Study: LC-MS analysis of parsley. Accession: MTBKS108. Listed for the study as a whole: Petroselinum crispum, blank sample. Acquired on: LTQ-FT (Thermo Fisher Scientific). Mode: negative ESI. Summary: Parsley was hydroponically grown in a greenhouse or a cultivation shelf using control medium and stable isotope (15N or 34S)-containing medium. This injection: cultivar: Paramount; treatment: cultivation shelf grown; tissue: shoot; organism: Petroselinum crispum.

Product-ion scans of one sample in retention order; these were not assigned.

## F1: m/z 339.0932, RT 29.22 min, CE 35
321.317 201
320.202 160
293.092 112
241.136 51
207.119 999
195.015 42
180.998 44
176.897 257
161.037 87
112.897 43

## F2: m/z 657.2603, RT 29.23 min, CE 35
641.293 999
629.607 185
614.255 109
573.070 459
543.395 210
451.038 146
365.214 140
364.321 103
248.823 120
225.140 247

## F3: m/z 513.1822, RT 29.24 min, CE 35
351.141 999
291.192 264
261.090 79
189.101 207

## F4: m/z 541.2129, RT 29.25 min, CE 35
523.217 204
497.147 291
481.404 87
479.214 101
466.661 105
409.174 105
379.340 999
370.262 87
361.305 207
307.998 256

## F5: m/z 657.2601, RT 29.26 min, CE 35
641.253 504
617.837 140
615.560 560
614.805 409
573.164 999
559.132 260
414.174 396
365.305 451
359.136 224
349.016 271

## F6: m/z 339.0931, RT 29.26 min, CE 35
319.995 78
295.029 51
293.118 145
207.119 999
177.052 118
161.206 62

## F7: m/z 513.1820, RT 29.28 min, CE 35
352.182 999
351.166 565
292.116 275
291.167 178
262.089 47
190.124 141
189.032 209

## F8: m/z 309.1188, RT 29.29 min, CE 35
189.110 63
147.013 999
129.008 46
118.939 43
112.933 44

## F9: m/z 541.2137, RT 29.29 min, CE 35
523.219 203
505.158 149
495.043 450
379.166 999
378.253 130
365.257 87
361.360 569
343.126 146
241.141 188
199.152 111

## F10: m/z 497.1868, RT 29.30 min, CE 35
479.314 981
461.075 198
453.007 167
451.158 999
411.394 430
378.982 168
363.087 202
348.742 208
337.231 349
294.103 193

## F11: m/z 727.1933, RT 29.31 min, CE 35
709.186 999
623.311 113
433.127 47
405.051 48
387.171 48
321.166 74
302.973 69

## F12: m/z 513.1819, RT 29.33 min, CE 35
352.172 999
351.175 903
292.144 235
291.120 254
262.092 67
261.095 51
190.160 135
189.039 229

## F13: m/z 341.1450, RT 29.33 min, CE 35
322.974 61
295.161 713
275.214 50
237.070 999
179.096 206
161.042 87

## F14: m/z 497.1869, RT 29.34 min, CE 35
479.203 243
453.402 575
451.060 999
439.311 190
437.062 371
411.130 148
387.297 149
354.906 148
337.267 249
192.999 368

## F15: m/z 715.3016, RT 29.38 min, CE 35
637.496 999
625.443 261
601.253 252
577.346 984
568.225 661
547.309 396
483.411 385
466.253 719
436.326 657
404.087 703

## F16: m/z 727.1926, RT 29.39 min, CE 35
709.230 999
623.224 158
404.978 60
386.930 91
321.070 71

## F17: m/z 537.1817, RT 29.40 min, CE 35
519.274 999
503.132 387
493.336 179
471.320 325
453.342 375
411.135 288
407.333 266
341.162 181
272.291 296
252.166 185

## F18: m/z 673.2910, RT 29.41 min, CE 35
664.063 58
655.309 44
637.290 56
465.316 46
424.178 77
309.216 999

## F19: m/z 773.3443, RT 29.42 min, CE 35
765.128 999
755.789 250
755.163 266
753.276 195
729.191 771
693.144 208
644.341 220
455.237 226
345.040 318
309.227 195

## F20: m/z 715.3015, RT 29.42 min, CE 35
697.396 999
696.300 472
695.305 536
685.193 350
684.376 275
670.726 408
627.133 298
593.421 321
351.388 892
339.308 352

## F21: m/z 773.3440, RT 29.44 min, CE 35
754.999 999
737.590 607
729.339 398
727.083 519
687.553 438
656.700 383
592.981 463
554.262 856
441.531 575
419.009 768

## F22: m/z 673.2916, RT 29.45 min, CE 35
655.427 55
309.225 999

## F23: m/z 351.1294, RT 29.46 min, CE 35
291.167 999
261.065 276
231.076 107
189.065 849
170.999 49

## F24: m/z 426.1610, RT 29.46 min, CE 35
408.227 476
407.021 186
380.216 211
342.299 111
334.326 119
328.187 999
293.251 367
280.267 217
262.839 191
242.015 134

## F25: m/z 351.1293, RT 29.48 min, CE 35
291.137 999
261.142 301
231.012 124
189.055 941
171.102 79

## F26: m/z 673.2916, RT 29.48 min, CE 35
630.714 534
614.113 126
590.230 317
576.544 126
540.400 213
452.199 143
424.367 160
396.282 244
310.186 620
309.298 999

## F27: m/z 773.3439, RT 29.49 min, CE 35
756.431 999
754.273 451
739.325 372
730.561 939
645.359 321
594.392 319
564.437 366
462.307 362
387.429 255
310.234 722

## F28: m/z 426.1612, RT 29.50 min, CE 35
409.254 297
408.077 401
407.301 999
390.220 159
380.114 239
365.365 177
363.091 181
328.164 727
304.282 184
242.091 242

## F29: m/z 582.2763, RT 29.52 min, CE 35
508.527 62
503.070 70
490.278 131
486.963 59
461.418 61
441.225 76
376.223 56
363.114 222
272.037 76
218.013 999

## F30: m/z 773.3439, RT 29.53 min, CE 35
756.541 469
712.304 460
676.054 493
665.900 230
642.200 226
490.283 206
410.180 331
315.230 311
310.282 999
225.176 207

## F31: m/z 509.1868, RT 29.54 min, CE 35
462.980 431
311.013 999
292.999 99
220.820 60

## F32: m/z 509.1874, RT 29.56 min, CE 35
465.047 51
463.254 346
462.503 162
419.341 41
311.089 999
293.082 114
220.941 56
161.001 46

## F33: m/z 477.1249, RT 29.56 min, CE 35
459.051 456
433.297 292
432.384 316
431.081 999
430.170 189
415.327 138
387.169 200
347.101 115
255.044 158
226.922 120

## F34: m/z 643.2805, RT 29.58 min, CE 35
625.369 45
495.346 117
460.527 48
393.071 51
279.217 999

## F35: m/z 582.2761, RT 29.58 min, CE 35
565.311 145
563.278 302
495.456 359
493.302 225
465.247 232
451.265 147
364.141 275
331.167 166
219.092 812
218.127 999

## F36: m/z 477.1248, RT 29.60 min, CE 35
458.468 95
446.322 172
432.356 300
431.258 999
391.158 100
390.185 109
387.268 212
343.142 198
329.129 103
313.015 123

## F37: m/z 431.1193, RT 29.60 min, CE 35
385.131 230
311.064 85
299.096 252
293.202 71
191.081 73
179.086 101
137.026 999

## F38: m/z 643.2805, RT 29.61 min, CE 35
625.414 77
624.451 77
495.225 99
481.383 78
332.873 41
279.137 999

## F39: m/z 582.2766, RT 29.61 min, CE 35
565.278 179
539.300 363
495.240 286
447.014 139
431.276 156
416.490 158
406.696 136
397.409 125
219.089 364
218.115 999

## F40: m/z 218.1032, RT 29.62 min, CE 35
146.008 95
87.883 999

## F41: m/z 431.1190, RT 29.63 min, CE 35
387.305 47
385.303 65
311.253 50
299.185 269
293.159 68
191.082 51
179.109 90
136.935 999

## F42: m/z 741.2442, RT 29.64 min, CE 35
309.204 999

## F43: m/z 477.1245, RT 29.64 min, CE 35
460.175 735
459.328 417
435.242 999
434.346 281
433.252 603
432.177 946
405.393 185
394.242 288
387.097 608
306.162 304

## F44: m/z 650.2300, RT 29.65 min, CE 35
431.201 999
218.163 134

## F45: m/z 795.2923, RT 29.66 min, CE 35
776.406 602
749.053 140
615.266 152
485.936 302
485.050 999
484.241 196
431.216 932
363.165 407
297.098 243
279.903 262

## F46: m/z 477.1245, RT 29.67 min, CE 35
460.145 267
459.522 95
441.445 107
435.324 386
434.247 117
433.221 334
432.133 999
394.064 143
387.263 85
358.268 79

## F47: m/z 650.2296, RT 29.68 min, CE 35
431.191 999
218.195 164

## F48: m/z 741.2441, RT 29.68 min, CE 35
309.194 999

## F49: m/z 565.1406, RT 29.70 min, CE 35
556.549 157
547.298 999
533.852 336
521.221 216
519.261 323
433.470 124
431.311 154
404.968 109
357.165 109
323.265 138

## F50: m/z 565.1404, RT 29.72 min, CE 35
547.341 999
546.625 690
529.579 181
521.373 339
519.248 642
431.236 453
403.245 247
373.350 191
357.248 356
323.083 457

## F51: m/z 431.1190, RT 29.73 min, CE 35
311.073 82
300.195 81
299.085 200
293.052 42
191.088 57
179.061 80
137.922 177
137.032 999

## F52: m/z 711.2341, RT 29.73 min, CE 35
431.192 999
279.231 358

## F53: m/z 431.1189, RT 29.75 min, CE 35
311.075 51
300.122 92
299.103 223
293.226 76
179.054 91
138.036 144
136.935 999

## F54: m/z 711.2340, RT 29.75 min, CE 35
431.164 999
279.122 438

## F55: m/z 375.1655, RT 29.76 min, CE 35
360.044 144
329.219 999
315.085 594
313.139 155
288.221 111
228.898 145
212.230 177
195.219 99
171.178 199
110.968 118

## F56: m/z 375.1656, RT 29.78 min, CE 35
360.170 139
355.402 137
331.289 129
329.144 999
315.206 282
265.070 78
172.980 67
153.072 85
133.032 92
118.849 72

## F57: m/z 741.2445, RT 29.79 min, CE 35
620.103 54
310.218 787
309.182 999

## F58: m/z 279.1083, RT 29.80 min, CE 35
178.922 162
160.930 51
159.022 56
142.972 91
118.985 111
117.043 999
112.890 137
101.030 65
99.096 44
88.878 114

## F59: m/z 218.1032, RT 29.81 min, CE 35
146.109 148
87.943 999

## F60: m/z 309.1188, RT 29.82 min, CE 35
263.110 503
178.918 392
161.016 262
148.988 181
147.096 419
143.019 530
131.013 293
118.981 910
112.985 999
100.969 572
